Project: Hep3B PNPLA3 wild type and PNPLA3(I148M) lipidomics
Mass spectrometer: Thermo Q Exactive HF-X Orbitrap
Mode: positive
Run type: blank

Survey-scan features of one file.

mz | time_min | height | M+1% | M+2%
718.5300 | 10.46 | 1.2e5 | - | -
362.9263 | 10.46 | 1.2e5 | - | -
786.7393 | 10.46 | 1.2e5 | - | -
216.1230 | 10.46 | 9.4e4 | - | -
259.2056 | 10.46 | 8.8e4 | - | -
352.3205 | 10.46 | 8.2e4 | - | -
344.3157 | 10.46 | 7.7e4 | - | -
558.4477 | 10.46 | 7.6e4 | - | -
528.4109 | 10.47 | 9.5e4 | - | -
284.2946 | 10.47 | 8.6e4 | - | -
243.2067 | 10.47 | 8.3e4 | - | -
489.0112 | 10.47 | 7.6e4 | - | -
726.5823 | 10.49 | 1.3e5 | - | -
222.1488 | 10.49 | 9.2e4 | - | -
299.1101 | 10.49 | 8.8e4 | - | -
308.2793 | 10.49 | 8.1e4 | - | -
684.6406 | 10.50 | 1.9e5 | - | -
542.4259 | 10.50 | 1.3e5 | - | -
401.3525 | 10.50 | 1.0e5 | - | -
309.2270 | 10.50 | 1.0e5 | - | -
629.3720 | 10.50 | 9.8e4 | - | -
529.4704 | 10.50 | 9.8e4 | - | -
302.7936 | 10.50 | 9.1e4 | - | -
266.1384 | 10.50 | 8.9e4 | - | -
718.6759 | 10.50 | 8.7e4 | - | -
325.2719 | 10.50 | 8.3e4 | - | -
305.2684 | 10.50 | 7.6e4 | - | -
651.4286 | 10.52 | 1.9e5 | - | -
1370.2415 | 10.52 | 1.2e5 | - | -
420.3183 | 10.52 | 1.0e5 | - | -
781.6916 | 10.52 | 9.3e4 | - | -
248.1239 | 10.52 | 8.8e4 | - | -
229.1423 | 10.52 | 8.4e4 | - | -
287.1466 | 10.52 | 7.8e4 | - | -
540.4105 | 10.54 | 1.1e5 | - | -
1388.2639 | 10.54 | 1.0e5 | - | -
734.5542 | 10.54 | 8.2e4 | - | -
386.3276 | 10.54 | 8.1e4 | - | -
202.1801 | 10.55 | 1.6e5 | - | -
274.2011 | 10.55 | 1.4e5 | - | -
